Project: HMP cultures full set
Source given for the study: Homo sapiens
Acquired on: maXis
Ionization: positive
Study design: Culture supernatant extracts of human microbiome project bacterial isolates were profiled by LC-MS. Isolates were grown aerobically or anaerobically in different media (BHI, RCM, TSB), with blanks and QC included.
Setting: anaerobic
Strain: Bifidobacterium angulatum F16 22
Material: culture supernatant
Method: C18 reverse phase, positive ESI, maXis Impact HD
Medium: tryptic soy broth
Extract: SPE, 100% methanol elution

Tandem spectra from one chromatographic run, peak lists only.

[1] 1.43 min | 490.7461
84.081 3
110.071 9
116.071 14
120.081 3
129.102 7
182.046 4
217.135 5
229.155 16
244.131 7
245.129 7
261.124 4
263.072 5
289.162 2
303.156 2
341.182 6
360.688 100
361.190 44
361.691 8
488.250 6

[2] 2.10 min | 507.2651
83.061 2
84.044 2
84.080 11
86.096 2
101.108 2
110.071 47
120.080 2
129.102 12
130.086 4
130.104 2
136.074 2
138.068 2
147.113 6
148.060 2
155.092 3
197.129 2
217.132 3
226.154 5
231.124 2
240.131 3
244.166 34
245.168 5
248.151 3
266.161 11
314.172 3
371.687 4
377.191 6
385.688 3
395.205 4
420.213 3
434.212 3
438.738 4
488.284 3
498.256 2
498.754 2
507.265 100

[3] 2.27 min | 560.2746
86.094 11
129.097 2
140.066 5
185.086 2
199.101 2
203.096 19
204.099 2
217.111 100
218.114 11
231.090 25
232.091 2
244.122 2
330.192 8
344.170 8
560.272 4

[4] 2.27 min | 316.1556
86.093 4
104.050 15
112.083 16
115.083 4
125.067 2
129.100 2
140.077 4
141.098 7
153.061 3
157.103 6
183.118 16
183.142 4
185.086 3
188.088 17
195.071 6
200.145 22
202.086 4
209.097 2
212.098 3
213.080 15
227.107 10
229.147 33
230.150 4
255.101 8
272.127 100
273.129 10
292.155 3
298.141 2

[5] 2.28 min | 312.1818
82.049 2
83.058 9
83.082 4
84.078 8
86.093 6
104.050 2
110.067 4
110.092 5
112.083 6
120.077 4
122.092 14
125.102 3
129.098 4
136.070 2
139.118 82
140.122 5
141.100 3
153.097 3
167.113 61
168.113 5
183.117 8
195.106 100
196.110 11
199.101 2
200.142 4
201.114 2
209.095 2
213.079 3
227.104 3
229.151 2
244.158 2
272.128 13
284.187 10
285.192 2

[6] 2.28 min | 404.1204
84.041 2
84.077 4
85.025 2
86.093 12
97.025 3
98.979 4
102.051 3
110.067 5
112.083 2
119.031 4
120.077 7
129.098 5
136.057 100
137.059 7
141.098 3
183.117 3
200.141 3
213.008 10
215.132 3
230.129 3
244.120 3
269.069 3
272.125 10
323.188 9
371.207 6
375.170 11
389.214 3
404.121 12

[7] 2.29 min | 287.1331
86.087 4
98.050 2
110.061 3
112.076 15
113.060 7
115.075 2
116.059 100
117.061 5
120.069 16
127.074 17
140.068 3
142.084 37
154.083 3
155.067 10
156.079 4
157.093 6
169.092 16
186.117 24
197.083 7
214.109 68
215.113 6
217.113 2

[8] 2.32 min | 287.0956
84.061 10
86.076 25
97.058 3
110.044 14
112.062 16
113.043 8
116.044 100
117.045 5
118.057 3
120.051 17
127.057 11
129.076 5
130.053 4
142.066 23
143.086 6
155.045 7
156.057 4
157.070 7
166.027 4
169.070 14
170.023 4
183.111 4
185.123 4
186.092 12
197.061 4
214.082 51
215.086 8
216.083 3
217.038 3
229.097 4
235.058 3
245.075 3
251.096 6
253.074 4
260.141 4
283.122 5

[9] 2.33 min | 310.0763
84.056 14
101.078 2
104.022 71
105.025 4
106.017 3
120.045 14
129.064 10
130.048 10
147.070 17
199.058 3
217.070 17
226.088 9
244.094 100
245.073 12
245.091 11
286.082 7
300.081 2
310.075 2

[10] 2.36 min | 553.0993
86.060 5
98.018 2
120.030 10
129.994 8
136.018 9
147.013 19
169.063 4
183.071 12
211.054 15
227.007 4
244.026 100
245.010 49
246.014 5
283.024 5
310.082 7
343.052 6
440.062 4
553.099 78

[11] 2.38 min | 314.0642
84.005 2
86.057 21
98.052 6
112.061 24
113.063 2
120.025 3
141.075 6
155.048 24
157.061 16
169.057 19
185.044 6
197.038 34
198.041 4
201.031 100
202.035 10
283.999 2
314.064 18

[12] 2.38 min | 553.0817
84.005 6
86.057 17
110.020 5
116.017 7
120.026 22
125.998 3
129.042 4
129.990 7
136.014 23
137.016 3
147.009 13
155.009 3
167.008 4
169.056 5
183.066 12
197.037 3
203.011 3
211.048 11
213.061 3
217.021 3
226.999 4
229.049 2
244.018 92
244.053 5
245.002 100
246.004 11
283.016 8
310.071 6
310.997 3
343.041 8
344.025 3
407.994 4
440.048 6
441.050 4
550.040 3
553.082 69

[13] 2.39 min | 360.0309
86.057 19
104.005 22
110.020 4
116.018 5
120.026 4
129.044 2
132.039 3
141.037 2
155.047 3
181.014 3
187.985 2
200.048 13
201.014 10
217.037 10
228.029 5
228.997 11
229.050 100
230.052 12
245.014 4
246.033 3
312.051 2
360.031 30

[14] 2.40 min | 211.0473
86.057 14
87.059 1
98.015 5
114.038 3
127.028 1
138.064 6
139.066 1
152.995 2
154.003 13
155.008 1
155.083 4
183.065 12
184.068 2
194.032 1
195.002 1
211.047 100

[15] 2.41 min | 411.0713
83.023 3
86.057 4
98.051 4
112.060 9
116.017 6
139.059 10
141.073 5
153.032 32
154.035 3
167.042 6
169.057 19
181.014 9
195.024 9
197.038 30
198.039 2
215.040 100
216.044 8
294.048 5
298.039 53
299.042 7
365.086 5
411.072 28

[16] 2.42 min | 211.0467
86.057 14
87.059 1
98.015 6
111.973 1
113.026 1
114.039 3
126.018 1
127.025 2
138.064 6
139.066 1
150.024 1
152.994 1
154.002 10
155.008 2
155.085 3
166.050 1
183.064 13
184.070 1
195.003 1
211.047 100

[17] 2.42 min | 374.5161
84.005 16
84.041 16
86.057 40
102.008 15
104.005 10
116.018 23
120.025 17
122.003 6
129.043 11
130.025 9
132.041 6
134.010 5
140.005 4
143.049 3
147.046 18
167.004 66
168.007 6
185.007 34
187.985 3
197.038 3
214.988 10
215.042 5
217.036 16
226.052 6
229.048 3
232.988 42
233.991 6
242.041 8
242.970 4
243.022 18
244.053 100
245.018 10
260.039 4
260.969 5
261.023 4
263.031 4

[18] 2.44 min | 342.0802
86.056 23
132.042 3
183.064 15
185.078 3
211.047 17
213.060 3
229.048 100
230.051 11
245.073 2
342.080 23

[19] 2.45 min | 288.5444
83.021 3
86.056 26
93.001 2
95.016 3
110.020 100
111.023 6
116.016 82
117.019 4
138.001 4
161.034 5
178.051 23
179.053 2
183.064 3
206.032 3
223.051 42
224.053 5
251.033 49
252.035 6

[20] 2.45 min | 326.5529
84.005 6
86.056 38
101.023 2
115.032 3
129.989 14
147.008 23
169.054 23
185.079 41
186.082 4
191.057 4
197.036 16
198.035 2
211.045 3
213.061 18
226.997 14
227.999 2
244.015 100
245.018 9
310.068 12
311.071 3

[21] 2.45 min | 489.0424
86.056 16
98.015 5
116.016 23
118.993 2
120.024 5
125.996 4
136.012 59
137.015 5
166.010 2
183.064 27
184.066 3
201.029 2
211.046 69
212.048 10
215.038 4
217.033 2
229.011 3
229.048 4
233.020 29
234.022 2
245.013 2
261.002 32
262.001 5
263.016 33
264.020 4
276.990 2
279.004 42
280.007 6
326.054 2
346.050 3
374.033 48
375.036 9
376.012 35
377.013 9
392.033 2
489.043 100

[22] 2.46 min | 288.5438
83.021 3
86.056 26
93.000 2
95.015 2
110.019 100
111.022 5
116.016 82
117.019 4
138.001 4
161.034 4
178.050 21
183.064 4
206.033 3
211.045 3
223.051 45
224.053 5
251.033 55
252.036 7

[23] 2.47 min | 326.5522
84.006 7
86.056 48
100.065 3
101.023 5
102.007 3
110.018 3
115.033 3
116.015 8
118.031 4
128.047 41
129.989 15
139.055 3
143.054 3
147.007 29
147.987 3
169.055 27
171.033 4
185.044 3
185.078 43
186.079 3
195.019 5
197.036 18
198.036 3
209.003 5
211.044 7
213.023 11
213.061 17
217.018 9
226.997 19
229.047 7
244.015 100
245.011 16
268.041 3
284.057 4
310.067 17
311.070 4

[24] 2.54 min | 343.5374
86.054 12
112.032 13
113.016 3
115.030 3
116.015 5
118.028 4
120.023 10
127.024 12
132.038 4
140.015 4
142.029 36
152.008 2
154.023 4
155.007 11
156.019 11
157.032 5
169.028 24
183.061 5
186.044 12
197.011 7
197.032 7
211.044 2
214.027 37
215.028 2
217.029 6
229.044 100
230.047 9
274.021 2
295.047 3
310.049 2
311.033 11

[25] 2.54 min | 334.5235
86.055 39
87.997 3
110.017 6
115.031 3
116.015 5
120.022 5
125.010 10
132.039 2
139.023 3
141.033 11
143.049 7
156.026 19
165.983 2
166.008 3
167.000 19
183.024 3
183.061 8
184.020 14
194.980 9
201.027 100
202.029 9
211.041 2
212.001 54
213.002 3
223.048 2
229.012 7
229.044 54
230.006 2
230.046 6
237.020 2
239.023 3
251.028 2
263.010 2
264.007 5
309.000 11
326.016 6

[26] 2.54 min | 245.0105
86.053 2
98.012 8
103.004 1
120.023 39
121.022 2
125.007 1
126.019 2
129.978 1
130.986 5
131.992 1
136.978 1
137.009 1
148.003 3
152.992 4
154.000 41
154.972 1
155.000 2
170.015 1
172.028 7
173.030 2
199.027 1
217.029 12
218.032 4
227.982 1
245.011 100

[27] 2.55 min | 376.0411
86.055 3
120.022 31
121.025 2
132.038 2
183.060 2
217.029 21
218.031 3
229.044 100
230.047 11
245.010 20
246.012 2
376.041 33

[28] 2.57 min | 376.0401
86.054 5
103.003 3
120.022 38
121.025 2
132.036 2
183.061 3
211.041 3
217.028 21
229.043 100
230.046 9
244.010 3
245.009 17
246.013 2
263.010 2
376.040 32

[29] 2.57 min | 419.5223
86.054 4
120.022 7
127.024 8
132.995 6
155.006 22
156.008 2
183.060 13
212.982 12
217.028 23
218.030 3
230.002 100
231.002 10
240.052 4
245.009 14
252.011 8
337.059 35
338.061 8
365.041 28
366.043 5
399.009 13

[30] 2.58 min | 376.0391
86.054 6
103.003 2
110.017 3
116.014 2
120.022 36
121.024 3
183.058 3
185.074 4
217.028 21
218.029 2
229.042 100
230.046 8
245.008 18
263.009 4
376.038 35

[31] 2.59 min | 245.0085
98.012 10
103.003 1
120.021 50
121.024 4
125.010 1
130.984 1
152.991 4
153.998 29
155.000 2
172.028 5
217.026 7
218.030 1
245.009 100

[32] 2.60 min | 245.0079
98.012 11
103.003 1
120.022 52
121.023 5
137.003 2
152.990 4
153.998 36
154.999 2
172.027 5
173.028 1
217.027 9
218.030 1
245.008 100

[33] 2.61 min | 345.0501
83.019 4
86.054 23
92.999 3
95.013 3
110.016 100
111.019 6
116.013 29
137.998 7
165.978 7
178.046 33
179.047 2
183.059 9
206.026 4
211.040 3
217.042 9
223.045 57
224.046 5
229.041 68
230.044 9
234.009 5
251.026 85
252.028 10
319.058 3
324.069 3
330.030 2

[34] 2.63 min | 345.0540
83.021 3
86.054 25
93.000 3
95.013 3
110.017 100
111.020 6
116.014 29
137.997 5
161.030 3
165.980 8
178.047 27
179.050 4
183.061 6
206.030 4
211.039 5
217.044 4
223.047 38
224.053 3
229.043 52
230.044 5
233.028 3
234.008 5
251.028 74
252.031 6
279.007 2
319.052 3
324.071 3
330.033 2

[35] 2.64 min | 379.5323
84.005 22
86.056 8
102.007 37
116.017 5
118.031 99
119.035 6
120.026 36
141.037 14
143.052 69
146.029 5
169.019 10
169.057 13
171.034 43
183.027 19
183.062 4
185.081 5
194.034 9
199.015 26
217.033 100
218.035 13
226.998 72
229.013 21
229.051 8
230.016 5
244.017 9
245.016 71
246.019 13
247.017 9
253.038 5
268.042 48
288.039 5
316.018 13
326.021 15
342.020 11
344.023 58
345.023 9

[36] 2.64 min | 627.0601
120.025 8
127.027 14
155.010 25
156.011 3
183.064 5
217.032 15
229.049 48
230.051 5
240.062 2
244.017 3
245.015 9
252.017 3
269.025 2
286.043 17
287.045 3
337.068 3
360.024 3
383.052 100
384.055 20
399.016 6
530.054 6
531.053 2
627.059 88

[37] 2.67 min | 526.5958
86.060 7
120.030 5
127.033 24
155.016 21
169.063 3
183.074 3
229.059 100
230.062 8
274.041 3
284.020 3
302.023 8
376.064 8
399.037 3
442.081 6
461.077 2
470.077 3
526.596 3

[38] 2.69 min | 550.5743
86.062 3
116.024 3
120.033 5
127.036 6
133.008 5
136.021 31
137.024 3
155.020 18
183.077 10
195.036 2
213.003 10
217.048 15
229.065 2
230.023 100
231.026 12
235.051 17
236.053 3
240.077 4
245.031 10
252.035 5
263.034 10
326.081 3
337.090 13
338.092 2
360.049 4
365.073 19
366.076 4
399.043 3

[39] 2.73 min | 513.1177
84.016 22
86.068 15
98.028 10
101.037 17
118.047 35
120.041 45
126.013 16
167.063 9
169.078 36
171.093 20
183.053 6
195.048 19
197.063 35
199.042 43
199.079 9
217.062 45
218.064 6
227.028 66
228.031 8
229.043 18
245.035 73
246.039 10
247.049 11
292.071 7
294.086 9
326.063 19
342.071 35
344.068 100
345.071 17
358.096 9
427.129 12
441.104 12
455.115 31
456.117 9
472.136 9
486.112 16

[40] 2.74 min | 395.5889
84.020 11
86.069 39
91.025 12
98.064 10
110.035 12
116.035 24
120.045 83
127.051 17
132.039 11
136.034 100
145.033 22
155.033 19
156.034 14
169.080 18
183.093 12
197.070 20
203.023 18
211.034 10
217.030 29
217.067 52
218.068 12
229.028 23
229.085 92
230.086 12
233.055 18
239.053 22
245.052 47
261.042 38
267.091 23
290.058 18
296.106 13
302.057 27
318.050 13
383.114 23
393.078 17
394.086 17
